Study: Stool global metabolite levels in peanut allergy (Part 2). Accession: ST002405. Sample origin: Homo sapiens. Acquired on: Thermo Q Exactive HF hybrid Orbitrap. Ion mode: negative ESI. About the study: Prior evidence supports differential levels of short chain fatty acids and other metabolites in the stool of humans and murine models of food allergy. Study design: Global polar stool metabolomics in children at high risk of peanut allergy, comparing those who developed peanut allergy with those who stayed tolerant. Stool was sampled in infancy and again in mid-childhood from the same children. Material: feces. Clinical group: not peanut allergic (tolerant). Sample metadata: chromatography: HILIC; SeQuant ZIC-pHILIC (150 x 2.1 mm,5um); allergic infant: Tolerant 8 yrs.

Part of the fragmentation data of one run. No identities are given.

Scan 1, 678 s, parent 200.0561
156.0659 999
200.0562 716
119.0492 75
84.0445 41

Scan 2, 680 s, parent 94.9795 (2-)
76.9690 999
94.9796 428

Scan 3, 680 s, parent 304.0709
124.0066 999
79.9563 293

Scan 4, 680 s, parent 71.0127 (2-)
71.0128 999
87.3022 85
58.9405 81
83.6363 81
64.4199 80
86.3711 76
76.3503 75
83.8355 72
87.2410 70
80.0055 64

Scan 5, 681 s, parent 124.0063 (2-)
124.0065 999
79.9563 771

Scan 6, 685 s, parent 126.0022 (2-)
126.0022 999
81.9522 794
81.9602 119

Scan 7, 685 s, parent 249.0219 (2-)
124.0065 999
79.9563 232
133.0499 77

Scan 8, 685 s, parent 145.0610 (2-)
145.0608 999
127.0504 770
83.0491 704
101.0597 671
128.0345 383
109.0394 237
101.0706 155
84.0446 111
81.0333 78
125.0347 72

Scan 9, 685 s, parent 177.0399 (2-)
89.0234 999
75.0077 889
177.0401 685
87.0078 320
159.0293 206
105.0182 95
101.0232 72
119.0337 50

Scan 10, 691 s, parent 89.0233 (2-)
89.0234 999
59.0125 65
71.0124 45
70.7018 21
87.0077 15
86.3686 14
107.8834 13
70.8281 13
92.8570 13
107.8913 13

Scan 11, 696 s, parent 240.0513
124.0395 999
94.0288 329
115.0027 211
240.0515 193
66.0338 127
71.0128 43
196.0610 43

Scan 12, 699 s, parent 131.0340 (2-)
87.0442 999
131.0344 344
114.0188 107
113.0343 83
70.0285 35

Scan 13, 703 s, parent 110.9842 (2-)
78.9580 999
110.9844 46

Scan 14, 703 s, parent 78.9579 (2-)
78.9580 999

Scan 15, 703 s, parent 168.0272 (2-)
168.0273 999
100.0394 285
124.0064 71
140.0321 61
79.9561 13
98.0235 11
155.3692 11
150.0156 10
155.3560 10
86.9686 10

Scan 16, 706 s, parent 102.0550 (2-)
102.0551 999
76.6057 58
83.6776 54
107.8858 50
86.3708 45
80.0512 44
76.5269 39
106.5164 38
91.9007 38
70.2846 38

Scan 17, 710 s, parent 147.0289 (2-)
75.0077 999
147.0286 695
89.0234 679
103.0585 622
129.0381 488
103.0391 430
102.0552 170
87.0077 85
71.0124 72
85.0280 60

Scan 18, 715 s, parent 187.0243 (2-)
125.0236 999
143.0538 388
99.0442 314
187.0240 293
143.0350 135
115.0391 83
142.0502 66

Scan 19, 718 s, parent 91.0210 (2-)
74.9897 999
93.0004 670
91.0211 158
59.9662 108
75.9609 38

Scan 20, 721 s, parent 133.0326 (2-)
89.0426 999
133.0331 780
116.0060 371
88.0394 361
72.0159 142
115.0220 56
96.2224 52
84.2666 51
73.8747 46
84.2607 42

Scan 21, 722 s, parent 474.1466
132.0295 999
88.0394 123
115.0026 37
71.0129 31

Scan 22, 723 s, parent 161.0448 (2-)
161.0451 999
143.0342 530
101.0234 332
99.0443 321
73.0285 321
117.0548 305
71.0128 245
71.0492 184
59.0128 154
97.0287 127

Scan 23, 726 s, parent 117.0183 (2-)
73.0284 999
117.0182 88

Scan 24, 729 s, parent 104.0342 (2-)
74.0237 999
72.0081 636
104.0344 531
60.0078 38

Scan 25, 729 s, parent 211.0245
167.0344 999
123.0443 523
93.0336 346
65.0386 172
211.0250 171
137.0231 62
149.0234 36

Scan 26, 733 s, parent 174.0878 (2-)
131.0818 999
88.0394 41

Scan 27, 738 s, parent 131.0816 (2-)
131.0818 999
133.3587 13
133.3707 11
87.0438 11
107.8836 11
80.6101 10
70.7006 10
108.4316 9
84.1959 9
92.4607 9

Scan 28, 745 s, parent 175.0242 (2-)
132.0856 999
87.0078 880
87.0442 475
131.0819 292
175.0252 108
69.0335 104
113.0233 86
157.0135 38

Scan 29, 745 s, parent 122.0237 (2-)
122.0238 999
94.0290 699
78.0335 409
83.3402 181
91.4668 171
76.2547 171
107.8849 158
96.2278 151
83.4392 141
79.6746 136

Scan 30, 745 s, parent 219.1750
219.1755 999
107.8887 8
76.0467 7
159.0808 5
59.9039 5
58.9436 5

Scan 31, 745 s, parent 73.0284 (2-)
73.0285 999
76.7849 16
67.6674 14
67.5929 14
70.5389 13
80.3920 12
67.6712 11
59.1746 11
70.7238 11
67.5971 11

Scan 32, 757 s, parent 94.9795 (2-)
76.9690 999
94.9796 440

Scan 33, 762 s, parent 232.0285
116.0167 999
128.0168 449
82.0289 137
102.9849 90

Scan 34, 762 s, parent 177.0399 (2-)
159.0293 999
177.0401 370
141.0185 273
115.0392 263
129.0184 200
85.0285 102
97.0287 96
57.0334 58
101.0236 53
69.0334 33

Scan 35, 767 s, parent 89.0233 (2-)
89.0234 999
70.7007 19
77.9491 18
71.0124 17
77.0625 16
77.0234 16
77.0035 16
77.0288 15
73.7912 14
87.0075 14

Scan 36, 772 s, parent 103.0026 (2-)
59.0128 999
103.0027 93

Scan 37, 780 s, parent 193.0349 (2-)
72.9920 999
113.0235 982
59.0127 826
71.0128 659
193.0352 614
85.0284 490
89.0234 396
103.0025 328
101.0233 312
73.0281 233

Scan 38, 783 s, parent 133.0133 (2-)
115.0028 999
133.0134 452
71.0128 409
72.9920 107
89.0233 57

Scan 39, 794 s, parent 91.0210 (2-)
74.9898 999
93.0004 693
91.0212 162
59.9662 106
75.9613 45

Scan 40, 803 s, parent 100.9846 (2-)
56.9947 999
60.9920 520
70.6937 65
84.0499 64
76.9169 60
76.9216 60
70.6280 59
84.0722 57
76.9123 55
107.8763 51

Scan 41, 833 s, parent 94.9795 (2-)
76.9690 999
94.9796 424

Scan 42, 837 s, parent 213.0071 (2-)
213.0074 999
80.9641 385
131.0341 131
101.0235 82
79.9559 42

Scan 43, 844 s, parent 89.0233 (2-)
89.0234 999
71.0126 25
77.9430 14
76.7895 14
107.8768 14
83.9761 14
64.9970 13
73.4896 13
73.5563 13
83.8541 12

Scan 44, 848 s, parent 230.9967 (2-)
230.9970 999
151.0394 737
107.0493 240
187.0077 39
95.9511 34
123.0442 31
79.9563 26

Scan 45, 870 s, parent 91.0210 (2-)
74.9897 999
93.0003 717
91.0212 161
59.9662 113
75.9611 44

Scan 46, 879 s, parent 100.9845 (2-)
56.9947 999
60.9921 566
67.7046 61
76.7096 58
80.2864 57
80.2813 54
73.4835 53
80.2620 53
76.8802 50
70.5583 49

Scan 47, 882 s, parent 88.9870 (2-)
60.9921 999
88.9871 780
77.9463 81
71.0127 74
83.3568 68
79.7670 65
70.3109 64
107.8871 63
67.4796 60
59.0124 59

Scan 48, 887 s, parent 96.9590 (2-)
96.9591 999
79.9563 97
78.9580 67
78.9657 29
76.9690 13

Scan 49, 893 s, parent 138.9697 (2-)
94.9799 999
79.9563 681
138.9699 397

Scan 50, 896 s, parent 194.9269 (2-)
96.9591 999

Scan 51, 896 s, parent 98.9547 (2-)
98.9544 999
81.9522 90
81.9604 17
86.3664 7
79.9556 6
77.9448 5

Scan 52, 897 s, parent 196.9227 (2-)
96.9591 999
98.9550 852
98.9626 170
196.9220 47

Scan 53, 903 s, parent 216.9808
96.9591 999
137.0236 537
216.9811 389
93.0335 256

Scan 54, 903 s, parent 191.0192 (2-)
111.0078 999
87.0078 318
191.0195 283
85.0285 156
129.0185 78
57.0335 37

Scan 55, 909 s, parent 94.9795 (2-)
76.9690 999
94.9796 417

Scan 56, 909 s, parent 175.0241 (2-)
157.0137 999
175.0244 212
69.0335 158
87.0442 140
113.0235 87
131.0341 65

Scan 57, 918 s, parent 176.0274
158.0170 999
176.0277 205
70.0368 91
88.0475 87
114.0264 56
132.0377 51
69.0331 48
87.0436 41

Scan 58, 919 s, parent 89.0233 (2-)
89.0234 999
80.2346 16
76.7828 15
76.7392 14
87.0076 13
77.9493 13
83.9238 13
76.8350 13
76.8044 12
70.5666 12

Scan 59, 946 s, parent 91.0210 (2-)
74.9897 999
93.0003 713
91.0211 188
59.9662 132
75.9611 45

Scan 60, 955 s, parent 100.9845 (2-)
56.9947 999
60.9920 526
107.8819 49
96.2293 45
73.5801 41
76.8115 41
70.6054 41
86.3667 40
73.0281 39
80.3456 38

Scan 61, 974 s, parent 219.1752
219.1755 999
133.0650 5

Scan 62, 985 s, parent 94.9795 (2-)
76.9690 999
94.9796 419

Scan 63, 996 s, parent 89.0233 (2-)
89.0234 999
87.0076 19
76.6709 17
71.0125 17
76.7293 15
73.4989 14
73.4440 13
70.4677 13
83.7981 13
70.6991 12

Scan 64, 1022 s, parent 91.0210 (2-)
74.9897 999
93.0003 715
91.0211 173
59.9662 116
75.9611 43

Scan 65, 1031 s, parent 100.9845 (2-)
56.9947 999
60.9920 517
96.2304 57
80.0095 52
83.5841 47
73.3447 46
73.2547 45
67.6769 41
107.8846 40
70.3420 38

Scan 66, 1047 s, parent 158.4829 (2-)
79.9563 999
237.0104 667
173.0478 102
238.0130 73
172.0396 37

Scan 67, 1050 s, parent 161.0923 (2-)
161.0926 999
143.0821 82
115.0866 42
125.0711 19
86.3633 15
133.4372 14
76.2639 13
96.2272 13
76.2587 13
83.3571 13

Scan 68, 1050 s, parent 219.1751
219.1755 999
133.1251 11
133.0651 8
83.9907 6
139.1473 6
125.0060 5

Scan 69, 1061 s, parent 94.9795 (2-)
76.9690 999
94.9796 424

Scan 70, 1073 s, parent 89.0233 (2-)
89.0235 999
71.0127 31
87.0073 15
96.2367 14
70.3926 12
83.7672 12
80.1343 12
107.8936 11
76.6886 11
83.8767 11

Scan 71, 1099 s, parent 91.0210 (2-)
74.9898 999
93.0004 696
91.0212 173
59.9663 116
75.9612 45

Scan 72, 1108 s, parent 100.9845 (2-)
56.9947 999
60.9921 508
83.8693 49
70.7032 49
73.5319 49
86.3721 49
76.7346 45
73.4180 38
114.5245 37
89.2027 36

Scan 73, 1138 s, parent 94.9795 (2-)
76.9690 999
94.9797 408

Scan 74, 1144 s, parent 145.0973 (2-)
145.0976 999
155.5790 11
77.9487 10
73.7563 9
88.0858 8
84.1277 8
107.8855 8
76.9400 8
133.3902 8
133.3792 8

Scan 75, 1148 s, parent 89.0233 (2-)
89.0234 999
71.0125 35
83.8574 14
70.4585 13
73.4898 12
107.8850 11
76.6610 11
70.4148 10
101.0786 10
83.8398 10

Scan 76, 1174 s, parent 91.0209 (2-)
74.9897 999
93.0003 705
91.0211 179
59.9662 127
75.9612 51
59.0125 32

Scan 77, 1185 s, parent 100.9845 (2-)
56.9947 999
60.9920 590
70.4648 74
87.8012 72
76.7232 71
92.0340 67
83.8543 64
67.6171 63
80.1724 62
64.9419 56

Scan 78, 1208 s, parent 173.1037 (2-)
131.0818 999
173.1039 162
156.0776 64

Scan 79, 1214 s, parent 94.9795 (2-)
76.9690 999
94.9797 407

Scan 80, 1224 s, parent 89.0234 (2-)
89.0234 999
71.0124 32
86.3649 12
58.9376 12
79.9814 11
76.6847 10
96.2306 10
77.9424 10
87.0078 9
70.3738 9

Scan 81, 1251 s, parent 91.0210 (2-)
74.9898 999
93.0004 690
91.0211 164
59.9662 124
75.9613 42

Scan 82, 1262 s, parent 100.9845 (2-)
56.9947 999
60.9921 554
86.3648 54
107.8839 54
77.9438 52
96.2286 52
76.7193 51
76.6663 44
76.7113 43
83.9693 43

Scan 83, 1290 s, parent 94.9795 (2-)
76.9690 999
94.9797 430

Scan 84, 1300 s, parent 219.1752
219.1756 999
107.8835 7
80.0860 7
133.0652 6
83.9169 6
58.9381 6
118.0272 6
83.9315 6

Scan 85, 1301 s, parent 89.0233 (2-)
89.0234 999
71.0125 17
87.0075 15
86.3709 11
59.0127 11
76.4266 10
76.3129 10
83.3561 9
70.1271 9
70.1531 9

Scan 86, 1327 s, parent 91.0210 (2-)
74.9897 999
93.0003 722
91.0211 174
59.9662 116
75.9612 40

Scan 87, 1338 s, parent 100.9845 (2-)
56.9947 999
60.9921 595
73.4981 44
107.8787 43
70.6977 42
76.6214 42
76.6462 41
58.9357 39
86.3609 38
73.3922 35

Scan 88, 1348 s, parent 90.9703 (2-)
74.9898 999
93.0004 716
59.9662 117
90.9703 91
75.9612 54

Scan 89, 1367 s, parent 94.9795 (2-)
76.9690 999
94.9796 411

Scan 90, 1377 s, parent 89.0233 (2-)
89.0234 999
71.0125 31
86.3713 12
70.3938 10
70.3715 10
70.3280 10
87.0073 10
83.5823 10
70.3379 9
76.5782 9

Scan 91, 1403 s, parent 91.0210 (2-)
74.9898 999
93.0004 749
91.0211 186
59.9662 129
75.9613 46

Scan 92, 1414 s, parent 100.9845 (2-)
56.9947 999
60.9920 558
96.2175 63
86.3554 47
77.9356 46
64.4094 42
92.0196 41
70.9747 39
81.2735 36
58.9301 34

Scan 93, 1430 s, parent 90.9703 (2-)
74.9897 999
93.0003 738
59.9662 116
90.9704 104
75.9613 54

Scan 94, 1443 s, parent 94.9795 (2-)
76.9690 999
94.9797 429

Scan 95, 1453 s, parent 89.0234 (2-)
89.0234 999
71.0127 16
87.0076 15
77.9463 10
96.2324 10
70.1616 8
83.6465 8
70.1779 7
67.5806 7
70.7006 7

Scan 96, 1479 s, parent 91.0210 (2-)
74.9897 999
93.0003 702
91.0211 166
59.9662 112
75.9611 51

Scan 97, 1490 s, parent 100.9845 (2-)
56.9947 999
60.9920 590
86.3672 41
77.9465 35
83.6152 35
70.4204 34
76.5982 32
79.9543 30

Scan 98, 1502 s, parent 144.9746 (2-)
76.6313 999
133.2762 892
56.9944 811
76.5998 804
155.4531 753
70.3804 719
70.6999 684
125.0012 632
83.7410 631
70.4262 610

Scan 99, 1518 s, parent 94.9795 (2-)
76.9690 999
94.9797 398

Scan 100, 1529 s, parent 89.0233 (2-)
89.0234 999
71.0126 33
87.0076 11
86.3687 10
76.4603 9
59.0127 9
70.3065 9
96.2337 9
64.4198 8
70.7024 8

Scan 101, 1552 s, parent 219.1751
219.1755 999
203.1445 6

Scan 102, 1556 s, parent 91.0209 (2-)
74.9898 999
93.0004 721
91.0211 172
59.9662 118
75.9613 53

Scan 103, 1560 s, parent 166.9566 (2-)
122.9668 999
166.9569 384
60.9921 283
140.9775 255
184.9666 133
56.9947 131
59.9839 104

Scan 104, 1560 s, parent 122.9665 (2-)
59.9841 999
56.9945 877
133.3379 318
107.8879 227
96.2351 226
70.5528 185
76.4520 175
60.9917 159
87.7658 157
73.6473 154

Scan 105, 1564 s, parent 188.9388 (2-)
188.9391 999
56.9947 286
59.9842 248
206.9498 194
162.9595 26
155.5579 11
133.3653 11
107.8870 11
54.1309 10
121.7917 10

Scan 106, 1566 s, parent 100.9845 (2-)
56.9947 999
60.9920 533

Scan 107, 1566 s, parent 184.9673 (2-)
122.9667 999
166.9569 362
60.9920 261
140.9774 230
56.9947 173
184.9676 117
96.9868 53

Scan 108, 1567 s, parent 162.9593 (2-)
56.9947 999
122.9667 835
166.9570 295
162.9594 290
140.9775 192
184.9666 105

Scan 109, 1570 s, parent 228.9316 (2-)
188.9391 999
56.9947 209
206.9498 203
228.9323 131
59.9842 122

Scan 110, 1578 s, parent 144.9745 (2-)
56.9947 999
155.5381 110
121.7866 101
133.3524 95
159.0647 91
76.7554 90
80.2047 87
80.2101 87
76.7027 84
76.7813 84

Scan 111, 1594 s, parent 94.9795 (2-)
76.9690 999
94.9797 420

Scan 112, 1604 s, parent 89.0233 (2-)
89.0234 999
71.0124 30
87.0075 16
86.3663 9
79.9051 9
73.2496 9
77.7998 8
101.1293 8
80.0503 8
67.3775 8

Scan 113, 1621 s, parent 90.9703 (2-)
74.9897 999
93.0004 695
59.9662 118
90.9704 85
75.9610 42

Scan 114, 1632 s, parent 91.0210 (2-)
74.9897 999
93.0003 713
91.0211 154
59.9662 125
75.9613 51

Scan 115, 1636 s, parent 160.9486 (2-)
60.9920 999
72.9687 494
116.9586 221
120.9714 43

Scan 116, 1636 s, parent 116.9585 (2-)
60.9921 999
72.9687 251
73.0281 140
133.1214 48
70.3975 43
96.2303 40
83.6767 40
107.8839 40
76.6546 39
76.5600 37

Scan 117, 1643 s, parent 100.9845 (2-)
56.9947 999
60.9921 531
76.0045 36
96.2385 32

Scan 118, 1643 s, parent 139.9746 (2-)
75.8431 999
79.2480 980
82.8876 910
75.8898 813
75.8942 777
90.9959 759
75.9343 726
54.1314 722
91.6884 657
82.9174 641
